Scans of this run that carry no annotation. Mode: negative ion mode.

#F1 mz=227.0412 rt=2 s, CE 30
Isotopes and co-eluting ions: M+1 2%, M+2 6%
59.0138 100

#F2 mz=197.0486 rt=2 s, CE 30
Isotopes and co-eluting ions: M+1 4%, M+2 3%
59.0138 100
176.8952 27
177.8947 21
178.8916 9
194.9057 69

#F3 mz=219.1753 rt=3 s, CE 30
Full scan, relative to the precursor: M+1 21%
59.0138 15
60.0172 2
61.9884 1
87.0086 1
154.9474 1
172.9581 1
174.9923 6
175.9966 2
178.9855 1
217.0029 3
219.1752 100

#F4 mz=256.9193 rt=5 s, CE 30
80.9168 12
82.9541 77
84.9511 7
154.9473 5
255.2328 100

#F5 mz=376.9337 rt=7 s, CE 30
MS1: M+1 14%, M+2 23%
82.9541 7
96.9600 10
124.9913 100
208.9753 4
226.9867 35
227.9869 6
317.0368 10

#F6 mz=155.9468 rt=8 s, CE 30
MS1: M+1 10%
59.0138 100
96.9601 11
113.0605 4
155.9467 12

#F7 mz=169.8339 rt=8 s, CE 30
76.9699 4
96.9601 5
125.0971 13
127.0765 5
132.8677 51
134.8653 100
136.8626 11
150.9888 7
151.0053 4
167.8362 4
169.8340 23

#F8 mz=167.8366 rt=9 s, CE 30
76.9700 65
94.9806 26
125.0971 19
132.8678 100
134.8653 22
149.0094 58
150.0089 7
150.9887 30
151.0054 5
153.0065 5
166.0506 8
167.8364 16

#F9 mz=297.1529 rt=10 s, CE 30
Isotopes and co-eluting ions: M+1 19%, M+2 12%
59.0138 100
82.9540 7
96.9601 8
124.9913 64
183.0118 8
239.0595 9
277.8777 4
297.1528 82

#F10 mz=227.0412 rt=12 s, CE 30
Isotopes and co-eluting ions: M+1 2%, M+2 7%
59.0138 100

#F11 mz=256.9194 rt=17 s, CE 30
80.9168 7
82.9541 100
84.9512 9
154.9472 11
172.9579 6
196.9949 4
255.2328 100

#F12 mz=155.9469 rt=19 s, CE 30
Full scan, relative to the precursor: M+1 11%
59.0138 100
96.9601 7
155.9469 10

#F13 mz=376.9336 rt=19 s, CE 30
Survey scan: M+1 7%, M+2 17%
59.0138 5
61.9883 6
82.9541 23
96.9599 11
124.9913 100
208.9754 5
226.9868 50
227.9869 10
274.8807 4
314.8734 4
317.0379 13

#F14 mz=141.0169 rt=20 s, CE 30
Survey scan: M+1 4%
59.0138 100

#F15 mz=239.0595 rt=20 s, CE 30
59.0138 27
61.9883 94
63.9923 4
87.0086 4
91.9153 8
96.9601 6
149.0093 100
150.0096 8
150.9884 5
167.0197 22
172.9581 7
194.9818 12
195.1394 14
195.9844 5
196.9783 7
223.0279 57
224.0295 12
239.0597 68

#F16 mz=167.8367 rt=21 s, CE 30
61.9883 5
76.9700 72
77.9694 4
82.9541 6
93.0014 5
94.9806 36
96.9603 5
125.0971 30
132.8677 100
134.8654 24
149.0094 72
150.0092 11
150.9887 41
151.0057 7
153.0062 7
166.0508 12
167.8365 16

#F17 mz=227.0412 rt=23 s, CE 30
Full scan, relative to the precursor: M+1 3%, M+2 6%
59.0138 100

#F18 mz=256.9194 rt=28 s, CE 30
82.9541 51
84.9511 5
154.9472 17
172.9576 14
255.1964 5
255.2329 100

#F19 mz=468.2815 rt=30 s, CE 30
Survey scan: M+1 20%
59.0138 30
61.9883 100
274.8810 8
292.8915 17
370.8684 38

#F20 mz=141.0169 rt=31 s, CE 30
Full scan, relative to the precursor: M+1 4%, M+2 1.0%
59.0138 100

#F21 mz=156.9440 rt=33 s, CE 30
59.0138 100
60.0172 5
115.9203 4
123.9016 5
154.9472 66
156.9430 16

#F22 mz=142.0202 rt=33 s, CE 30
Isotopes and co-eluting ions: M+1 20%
59.0138 100

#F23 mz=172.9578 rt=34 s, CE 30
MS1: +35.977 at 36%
154.9473 100
155.9469 12
172.9578 14

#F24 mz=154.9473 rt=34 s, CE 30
59.0138 97
154.9472 100

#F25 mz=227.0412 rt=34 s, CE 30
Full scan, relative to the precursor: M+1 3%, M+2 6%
59.0138 100

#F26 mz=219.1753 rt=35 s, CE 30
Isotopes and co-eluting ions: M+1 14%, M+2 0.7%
59.0138 9
60.0171 1
61.0180 1
154.9471 1
156.9440 1
172.9579 1
174.9924 3
175.9960 1
217.0020 1
219.1752 100

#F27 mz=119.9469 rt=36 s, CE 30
59.0138 16
61.9883 100
93.0345 8

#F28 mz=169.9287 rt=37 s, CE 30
61.9883 100
82.9541 76
84.9512 74
125.0970 11
132.8678 7
134.8652 14
150.9887 6

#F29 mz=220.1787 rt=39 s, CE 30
59.0138 18
123.9021 9
154.9467 5
172.9578 8
178.9853 4
220.1785 100

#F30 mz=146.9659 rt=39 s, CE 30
61.9883 100

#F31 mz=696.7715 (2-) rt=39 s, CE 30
127.0509 15
128.0353 12
137.0717 11
145.0621 9
167.0461 18
184.0722 22
225.0502 6
265.1305 64
266.1336 9
283.1411 100
283.1703 8
284.1447 13
331.1422 9
380.1553 6
397.1820 33
398.1852 10
607.2520 31
608.2515 8
609.2321 11
637.2551 19
673.7659 6
679.2628 7
679.7581 6
687.7632 40
688.2674 29
688.7652 21
689.2642 9
696.7704 71

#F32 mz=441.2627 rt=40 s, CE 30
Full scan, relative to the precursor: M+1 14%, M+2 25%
59.0138 32
61.9883 51
82.9538 5
88.9831 5
91.9162 6
134.1534 5
194.9395 9
274.8803 26
292.8920 39
370.8684 100

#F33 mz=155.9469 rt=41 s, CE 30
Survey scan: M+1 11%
59.0138 100
155.9468 13

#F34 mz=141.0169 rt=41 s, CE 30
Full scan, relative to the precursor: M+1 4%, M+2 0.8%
59.0138 100

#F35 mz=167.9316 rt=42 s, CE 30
61.9883 78
76.9700 13
82.9541 100
84.9512 10
94.9806 5
125.0972 7
149.0093 12
150.9887 7

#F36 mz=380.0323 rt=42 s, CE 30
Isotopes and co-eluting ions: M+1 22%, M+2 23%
59.0138 7
61.9883 100
84.9511 4
217.0027 19
283.2646 4

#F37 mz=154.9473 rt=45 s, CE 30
59.0138 29
94.9251 7
96.9601 100
154.9472 18

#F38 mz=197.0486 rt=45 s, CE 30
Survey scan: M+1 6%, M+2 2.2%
59.0138 61
80.9652 5
86.0071 15
87.0034 87
96.9600 21
126.9049 5
139.0069 100
160.8419 8
162.8388 9

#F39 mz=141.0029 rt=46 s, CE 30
59.0138 100
96.9600 44
98.9558 5
139.0069 19

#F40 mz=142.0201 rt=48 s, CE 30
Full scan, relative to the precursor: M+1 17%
59.0138 100

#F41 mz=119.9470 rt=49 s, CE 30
59.0138 5
61.9883 100

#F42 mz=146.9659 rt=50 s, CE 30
61.9883 100

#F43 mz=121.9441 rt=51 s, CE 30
61.9883 100
93.0346 4

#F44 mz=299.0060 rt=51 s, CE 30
59.0138 100
174.9922 10
217.0028 40
239.0594 5
297.1528 6
297.2450 6

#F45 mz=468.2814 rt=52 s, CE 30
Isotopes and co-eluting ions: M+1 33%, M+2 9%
59.0138 48
61.9883 100
141.0169 12
370.8693 4
406.2867 4

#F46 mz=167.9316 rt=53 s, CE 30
61.9883 70
76.9700 9
82.9541 100
84.9511 11
125.0970 6
149.0093 8
150.9886 4

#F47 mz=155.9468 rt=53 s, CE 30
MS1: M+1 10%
59.0138 100
155.9468 9

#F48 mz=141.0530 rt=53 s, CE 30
59.0138 100

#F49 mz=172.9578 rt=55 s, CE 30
154.9472 100
155.9468 11
172.9577 13

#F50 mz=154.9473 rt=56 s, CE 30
59.0138 100
154.9472 82

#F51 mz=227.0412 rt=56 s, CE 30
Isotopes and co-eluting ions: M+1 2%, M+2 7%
59.0138 100

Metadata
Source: Homo sapiens
Instrument: Thermo Q Exactive Orbitrap
Clinical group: treatment-resistant depression
Material: blood serum
This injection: sample source: Blood serum; chromatography: Reversed phase; ACQUITY UPLC BEH C18 (50 x 2.1 mm, 1.7 µm); treatment: D
Data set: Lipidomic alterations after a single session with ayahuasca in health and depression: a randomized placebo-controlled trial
